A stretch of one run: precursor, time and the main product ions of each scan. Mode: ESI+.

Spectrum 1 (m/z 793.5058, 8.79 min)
793.510 100 | 355.070 13 | 300.061 7 | 184.073 7 |
420.002 6 | 481.282 6 | 681.380 6 | 237.079 5 |
299.056 5 | 265.250 5 | 154.087 5 | 239.091 5 |
130.076 4 | 277.207 4 | 641.447 3 | 355.306 3 |
356.062 3 | 575.512 3 | 237.149 3 | 366.419 3 |
299.082 3 | 569.235 3 | 747.554 3 | 151.079 3 |
378.924 3 | 438.343 3 | 514.183 3 | 790.560 3 |
293.130 3 | 240.084 3 | 418.996 3 | 791.538 3 |
791.733 3 | 140.069 3 | 211.132 3 | 223.035 3

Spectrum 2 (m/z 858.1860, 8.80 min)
858.186 100 | 357.067 30 | 355.067 21 | 299.065 16 |
361.028 16 | 356.066 15 | 431.082 11 | 223.065 11 |
359.026 9 | 300.062 9 | 358.062 8 | 432.088 7 |
301.060 7 | 225.039 6 | 285.010 6 | 227.038 5 |
224.057 5 | 360.042 4 | 430.092 4 | 374.082 4 |
184.075 4 | 287.007 4 | 372.103 4 | 856.606 4 |
429.084 3 | 351.229 3 | 362.033 3 | 373.077 3 |
375.078 3 | 595.927 3 | 167.059 3 | 595.258 2 |
855.669 2 | 169.055 2 | 225.158 2 | 374.116 2

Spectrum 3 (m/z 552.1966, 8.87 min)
299.061 100 | 225.042 80 | 223.063 60 | 355.069 57 |
285.009 47 | 300.061 26 | 239.094 23 | 359.028 22 |
356.070 21 | 301.060 14 | 286.011 14 | 226.043 14 |
303.019 12 | 281.051 11 | 357.067 10 | 224.063 10 |
550.629 10 | 167.056 10 | 227.038 9 | 267.002 8 |
360.029 7 | 287.007 7 | 240.095 6 | 371.104 5 |
373.080 5 | 268.974 4 | 361.026 4 | 304.020 4 |
241.092 4 | 283.033 4 | 221.084 4 | 429.086 3 |
297.079 3 | 298.084 3 | 342.995 3 | 267.998 2

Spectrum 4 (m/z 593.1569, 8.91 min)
299.061 100 | 285.009 58 | 355.069 58 | 225.043 49 |
239.095 38 | 167.055 32 | 223.063 22 | 300.063 21 |
303.020 20 | 418.994 19 | 356.069 17 | 286.010 13 |
281.052 12 | 266.999 11 | 357.068 8 | 344.973 8 |
287.011 8 | 240.096 8 | 226.045 8 | 373.080 7 |
301.060 7 | 419.997 7 | 283.031 5 | 400.982 5 |
268.977 5 | 168.059 5 | 149.045 5 | 221.085 4 |
207.033 4 | 224.064 4 | 304.021 4 | 401.982 3 |
420.991 2 | 241.096 2 | 227.022 2 | 305.017 2

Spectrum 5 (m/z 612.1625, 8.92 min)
299.062 100 | 223.063 70 | 225.043 58 | 355.069 55 |
300.062 23 | 356.071 19 | 224.065 14 | 281.050 12 |
285.010 12 | 226.044 11 | 301.062 11 | 357.068 10 |
373.081 7 | 297.083 7 | 227.039 5 | 167.056 5 |
303.020 4 | 239.094 3 | 286.011 3 | 207.032 3 |
287.010 2 | 282.053 2 | 283.035 2 | 374.079 2

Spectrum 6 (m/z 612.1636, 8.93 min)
299.061 100 | 223.064 63 | 225.043 55 | 355.068 50 |
300.061 21 | 285.011 18 | 356.069 15 | 303.020 13 |
227.041 12 | 281.052 12 | 224.062 12 | 301.059 11 |
286.010 10 | 167.055 10 | 373.088 9 | 297.083 8 |
226.047 6 | 287.008 6 | 283.051 5 | 217.084 3 |
357.076 3 | 207.033 3 | 317.074 3 | 282.278 3 |
302.064 3 | 327.350 3 | 319.069 3 | 537.244 3 |
269.971 2 | 235.137 2 | 374.069 2 | 183.101 2 |
149.043 2 | 266.065 2 | 266.982 2 | 269.006 2

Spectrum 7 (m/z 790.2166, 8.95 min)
184.074 100 | 239.092 13 | 400.977 12 | 418.988 7 |
185.077 7 | 474.997 6 | 357.066 6 | 186.068 6 |
355.184 6 | 167.052 6 | 185.127 6 | 215.140 6 |
512.200 6 | 285.011 6 | 225.050 5 | 490.056 5 |
429.088 5 | 224.062 4 | 200.063 4 | 125.004 4 |
207.034 4 | 237.082 4 | 344.192 4 | 300.082 4 |
360.027 4 | 343.009 4 | 355.073 4 | 168.055 4 |
173.128 4 | 198.975 4 | 299.061 4 | 620.451 4 |
286.913 4 | 225.108 4 | 352.180 4 | 186.114 4

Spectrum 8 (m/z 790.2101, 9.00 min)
184.074 100 | 299.058 18 | 167.057 16 | 240.097 10 |
359.032 10 | 356.072 9 | 478.959 8 | 355.072 8 |
223.062 8 | 595.948 7 | 239.093 5 | 594.930 5 |
418.995 5 | 149.045 4 | 300.061 4 | 344.981 4 |
461.952 4 | 227.127 4 | 148.063 4 | 121.102 4 |
185.079 4 | 150.139 4 | 571.473 4 | 193.075 4 |
489.053 4 | 612.944 4 | 177.088 3 | 227.023 3 |
150.042 3 | 199.157 3 | 531.440 3 | 787.191 3 |
788.609 3 | 188.092 3 | 249.083 3 | 159.115 3

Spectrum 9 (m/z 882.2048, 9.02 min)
607.258 100 | 167.055 58 | 594.944 49 | 547.229 42 |
595.938 41 | 612.947 31 | 419.001 29 | 608.988 28 |
299.060 25 | 685.008 24 | 683.018 23 | 239.097 23 |
668.955 23 | 608.256 22 | 591.262 21 | 596.930 20 |
168.055 17 | 597.934 17 | 684.948 15 | 670.954 14 |
687.004 13 | 610.990 13 | 669.953 13 | 149.044 13 |
359.026 12 | 225.043 11 | 552.969 11 | 672.947 11 |
421.000 10 | 240.092 10 | 460.946 10 | 683.999 10 |
610.005 10 | 614.950 10 | 169.055 10 | 531.216 10

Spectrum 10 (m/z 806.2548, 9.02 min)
167.056 100 | 299.063 72 | 355.066 62 | 594.941 56 |
357.071 48 | 359.031 44 | 223.067 39 | 430.088 35 |
373.081 32 | 356.072 32 | 285.007 30 | 360.027 28 |
595.930 25 | 300.060 24 | 371.106 24 | 429.091 23 |
415.036 23 | 239.092 22 | 372.106 22 | 301.053 21 |
431.086 20 | 478.962 19 | 608.981 18 | 596.934 18 |
361.025 17 | 611.982 17 | 684.990 15 | 467.104 14 |
227.036 12 | 169.052 12 | 297.083 12 | 184.073 11 |
225.047 11 | 505.107 11 | 224.070 10 | 344.977 10

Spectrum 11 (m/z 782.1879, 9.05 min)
782.189 100 | 357.068 16 | 355.070 11 | 356.071 11 |
299.063 8 | 301.060 7 | 361.026 7 | 358.069 7 |
223.064 7 | 359.029 5 | 300.062 5 | 373.098 5 |
360.029 5 | 285.010 4 | 431.087 4 | 287.008 4 |
224.064 3 | 225.057 3 | 371.101 3 | 362.027 3 |
359.064 3 | 167.056 3 | 372.103 3 | 374.097 2 |
302.060 2 | 286.009 2 | 429.087 2 | 430.091 2 |
432.086 2 | 375.082 2 | 227.041 2 | 297.083 1 |
363.025 1 | 281.052 1 | 226.043 1 | 283.049 1

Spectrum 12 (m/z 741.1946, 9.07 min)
299.062 100 | 359.028 53 | 167.055 51 | 239.095 37 |
225.043 25 | 300.062 25 | 415.036 18 | 344.977 17 |
360.029 15 | 301.059 14 | 355.070 13 | 149.045 11 |
281.052 10 | 361.027 8 | 285.009 8 | 240.094 7 |
341.018 6 | 168.056 6 | 416.037 6 | 345.978 5 |
226.044 5 | 429.088 5 | 356.070 5 | 417.032 4 |
221.084 4 | 241.094 4 | 147.066 3 | 343.000 3 |
169.053 3 | 227.040 3 | 283.032 3 | 282.051 3 |
303.020 2 | 357.070 2 | 326.967 2 | 286.010 2

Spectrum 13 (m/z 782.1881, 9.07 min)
782.187 100 | 357.068 27 | 299.061 18 | 355.070 16 |
356.071 15 | 361.027 13 | 301.059 12 | 359.029 12 |
223.063 12 | 358.069 10 | 300.060 9 | 285.011 8 |
225.046 8 | 225.059 8 | 360.028 7 | 373.097 7 |
431.082 7 | 287.008 6 | 371.098 6 | 286.013 6 |
224.061 5 | 184.073 5 | 302.059 5 | 359.063 5 |
432.086 4 | 362.028 4 | 167.056 4 | 374.086 4 |
372.102 3 | 303.022 3 | 288.008 3 | 305.019 3 |
376.078 3 | 433.091 3 | 375.097 3 | 430.090 3

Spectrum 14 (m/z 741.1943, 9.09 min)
299.061 100 | 359.028 62 | 239.095 46 | 167.055 44 |
300.061 29 | 225.043 25 | 344.977 20 | 360.028 19 |
301.061 19 | 281.052 17 | 355.069 17 | 415.036 16 |
285.008 16 | 341.017 10 | 361.028 10 | 168.057 10 |
149.046 10 | 226.044 8 | 240.095 8 | 429.083 7 |
416.038 6 | 503.107 6 | 417.035 6 | 147.066 6 |
357.071 5 | 346.973 5 | 221.082 5 | 418.995 5 |
342.999 5 | 303.022 4 | 282.048 4 | 342.019 4 |
356.068 4 | 345.976 4 | 460.949 3 | 603.544 3

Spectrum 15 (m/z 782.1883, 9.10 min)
782.193 100 | 355.069 52 | 357.069 50 | 184.072 48 |
356.074 47 | 299.061 43 | 300.060 43 | 301.060 40 |
358.066 30 | 223.065 26 | 360.029 24 | 361.027 24 |
362.024 21 | 285.011 17 | 302.060 17 | 167.056 16 |
359.028 16 | 225.061 15 | 286.012 15 | 224.064 15 |
225.041 15 | 375.085 13 | 373.102 11 | 287.008 11 |
371.105 11 | 432.085 11 | 359.065 10 | 239.097 10 |
431.085 9 | 281.054 9 | 430.092 9 | 226.064 8 |
343.017 7 | 417.038 6 | 345.980 6 | 374.080 6

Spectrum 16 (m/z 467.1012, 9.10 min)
467.101 100 | 225.042 5 | 361.028 4 | 168.056 2 |
226.048 2 | 409.406 2 | 167.054 2 | 360.046 2 |
323.270 1 | 363.029 1 | 465.498 1 | 209.129 1 |
223.066 1 | 171.046 1 | 249.250 1 | 264.106 1 |
176.117 1 | 151.042 1 | 227.039 1

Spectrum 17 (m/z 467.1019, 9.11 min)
467.102 100 | 361.024 4 | 167.055 3 | 227.034 3 |
169.053 3 | 343.011 2 | 363.023 2 | 223.064 2 |
197.044 2 | 254.249 2 | 301.059 2 | 226.048 1 |
362.021 1 | 208.919 1 | 256.215 1 | 257.283 1 |
167.145 1 | 225.050 1 | 345.013 1 | 230.022 1 |
259.115 1

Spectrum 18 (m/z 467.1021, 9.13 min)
467.100 100 | 361.026 7 | 99.043 5 | 362.031 5 |
227.037 5 | 309.330 5 | 300.057 5 | 224.062 4 |
360.025 4 | 228.034 3 | 208.085 3 | 344.020 3 |
295.174 3 | 211.143 3 | 358.045 3 | 203.103 3 |
449.351 3 | 168.054 3

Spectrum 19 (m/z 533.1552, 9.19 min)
237.080 100 | 225.042 36 | 238.078 27 | 300.060 11 |
360.032 11 | 223.069 10 | 239.079 10 | 318.791 10 |
241.039 10 | 167.051 10 | 226.040 10 | 182.077 10 |
299.056 9 | 119.091 8 | 311.091 8 | 107.055 7 |
531.380 7 | 181.077 7 | 138.102 6 | 281.135 6 |
297.046 6 | 259.047 6 | 282.288 6 | 374.214 6 |
342.999 6 | 336.822 6 | 319.799 5 | 105.002 5 |
353.198 5 | 207.033 5 | 241.085 5 | 136.094 5 |
365.090 5 | 231.174 5 | 243.026 5 | 531.318 5

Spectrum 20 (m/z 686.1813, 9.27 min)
299.062 100 | 355.069 85 | 223.063 79 | 225.043 46 |
356.070 26 | 300.062 24 | 285.010 21 | 359.028 19 |
429.088 18 | 357.067 16 | 224.064 15 | 301.060 14 |
297.082 13 | 282.279 13 | 281.051 12 | 371.100 11 |
373.082 10 | 226.044 8 | 360.029 8 | 264.268 7 |
430.090 6 | 303.020 6 | 666.639 6 | 300.289 6 |
286.011 5 | 227.033 5 | 167.055 4 | 372.103 4 |
431.087 4 | 361.027 4 | 667.639 3 | 298.081 3 |
287.006 3 | 207.032 3 | 374.081 3 | 358.068 3

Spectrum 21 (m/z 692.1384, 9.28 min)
692.138 100 | 301.060 12 | 357.068 9 | 300.062 9 |
223.063 9 | 299.063 8 | 358.070 8 | 225.047 6 |
224.065 6 | 356.070 6 | 355.068 5 | 302.059 5 |
226.046 4 | 227.040 4 | 359.067 3 | 361.029 2 |
287.007 2 | 432.086 2 | 431.088 2 | 373.098 2 |
285.010 2 | 360.030 2 | 286.012 2 | 359.030 2 |
303.058 2 | 362.026 2 | 297.081 2 | 298.087 1 |
374.096 1 | 228.036 1 | 305.018 1 | 430.089 1 |
363.025 1 | 281.048 1 | 283.044 1 | 376.082 1

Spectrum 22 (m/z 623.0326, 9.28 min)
540.005 100 | 623.032 95 | 355.070 71 | 299.061 70 |
223.063 40 | 285.010 37 | 225.042 37 | 359.029 36 |
477.988 35 | 558.015 30 | 393.969 22 | 475.993 22 |
455.988 19 | 415.975 17 | 331.954 16 | 413.976 15 |
541.012 13 | 167.056 12 | 373.081 11 | 371.101 10 |
303.021 10 | 351.961 9 | 356.071 9 | 429.091 9 |
281.048 8 | 300.059 8 | 353.951 6 | 269.939 6 |
289.945 6 | 373.965 5 | 297.080 5 | 311.945 5 |
559.014 5 | 457.984 5 | 287.949 5 | 291.942 5

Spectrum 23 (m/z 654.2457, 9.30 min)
225.043 100 | 167.056 79 | 299.064 73 | 239.094 71 |
355.068 46 | 240.097 41 | 241.092 35 | 226.046 32 |
300.067 31 | 359.029 30 | 360.027 26 | 227.042 24 |
223.063 23 | 169.055 22 | 361.027 21 | 301.060 20 |
281.048 18 | 149.045 17 | 168.059 16 | 369.119 14 |
356.066 13 | 190.073 12 | 652.209 10 | 342.996 10 |
229.019 9 | 147.062 9 | 341.014 9 | 285.006 9 |
357.061 8 | 344.982 8 | 372.110 8 | 359.191 8 |
189.159 7 | 356.093 7 | 429.091 7 | 177.163 7

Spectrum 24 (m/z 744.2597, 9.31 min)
355.070 100 | 237.079 80 | 359.027 79 | 299.059 60 |
429.086 35 | 356.069 30 | 360.027 30 | 167.058 28 |
371.100 27 | 239.094 27 | 357.072 24 | 285.011 20 |
361.028 16 | 181.067 16 | 430.090 16 | 225.047 16 |
301.057 16 | 303.015 15 | 238.079 15 | 168.057 14 |
300.060 13 | 226.042 13 | 281.054 13 | 415.034 13 |
223.066 12 | 373.082 12 | 447.103 12 | 467.094 11 |
344.984 10 | 431.092 10 | 240.099 8 | 445.112 8 |
286.006 8 | 169.054 7 | 224.072 7 | 132.101 7

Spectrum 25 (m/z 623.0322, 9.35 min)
540.006 100 | 623.034 91 | 477.991 41 | 558.017 33 |
393.970 29 | 475.994 25 | 455.988 21 | 413.980 14 |
415.974 11 | 457.984 11 | 331.958 11 | 351.956 10 |
541.007 10 | 299.062 8 | 289.946 8 | 309.947 7 |
353.959 6 | 311.948 6 | 373.962 6 | 333.946 6 |
291.940 6 | 125.991 6 | 395.969 6 | 287.948 5 |
329.958 5 | 292.927 5 | 290.931 5 | 223.063 4 |
247.929 4 | 269.939 4 | 274.937 4 | 478.986 3 |
270.983 3 | 477.001 3

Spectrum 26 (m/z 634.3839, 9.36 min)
252.950 100 | 234.939 16 | 253.950 15 | 254.948 12 |
276.985 10 | 294.996 2

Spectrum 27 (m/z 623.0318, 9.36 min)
540.007 100 | 623.032 98 | 477.988 38 | 558.015 29 |
475.995 27 | 393.971 22 | 413.978 20 | 455.988 17 |
415.970 14 | 541.007 12 | 331.954 11 | 289.943 9 |
290.927 8 | 351.960 8 | 457.984 6 | 269.936 5 |
559.022 5 | 353.950 5 | 329.960 5 | 204.971 5 |
291.939 4 | 292.926 4 | 287.949 4 | 274.935 4 |
333.950 4 | 354.943 4 | 478.985 4 | 311.947 4 |
373.966 4

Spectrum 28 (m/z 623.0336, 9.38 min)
623.032 100 | 540.007 95 | 477.991 40 | 558.018 35 |
475.994 24 | 393.970 23 | 455.990 19 | 413.976 18 |
415.978 13 | 331.955 11 | 289.939 10 | 541.012 9 |
457.986 9 | 559.023 9 | 290.925 8 | 478.979 7 |
287.948 6 | 269.936 6 | 353.954 6 | 351.962 5 |
333.950 4 | 456.984 4 | 391.972 4 | 291.940 4 |
329.954 4 | 494.001 4

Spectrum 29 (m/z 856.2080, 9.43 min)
856.207 100 | 357.068 24 | 355.070 22 | 356.071 18 |
299.062 12 | 358.068 11 | 361.027 10 | 301.060 9 |
359.029 8 | 373.099 8 | 223.064 8 | 300.063 7 |
360.029 7 | 431.088 7 | 371.101 6 | 285.011 6 |
372.103 6 | 430.089 4 | 286.011 4 | 225.053 4 |
287.008 4 | 374.096 4 | 359.065 4 | 429.089 4 |
362.027 3 | 167.055 3 | 224.063 3 | 432.087 3 |
447.119 3 | 375.086 3 | 302.061 2 | 297.081 2 |
227.042 2 | 303.021 2 | 417.033 2 | 239.094 2

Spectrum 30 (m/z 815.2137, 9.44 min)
355.069 100 | 299.061 82 | 239.095 63 | 356.070 34 |
359.028 33 | 167.055 31 | 285.010 31 | 225.042 24 |
300.062 20 | 357.067 18 | 415.036 18 | 344.976 13 |
418.995 12 | 240.095 12 | 301.059 10 | 360.028 10 |
281.050 10 | 149.045 10 | 221.083 10 | 373.080 10 |
303.020 8 | 416.038 8 | 286.010 7 | 361.026 7 |
429.088 6 | 241.093 6 | 341.017 5 | 417.032 5 |
226.043 4 | 267.000 4 | 168.056 4 | 345.977 4 |
287.008 4 | 358.068 4 | 374.080 4 | 419.994 3

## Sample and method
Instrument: maXis
Sample: run type: blank; method: C18 reversed phase LC, maXis Q-TOF, ESI positive
Data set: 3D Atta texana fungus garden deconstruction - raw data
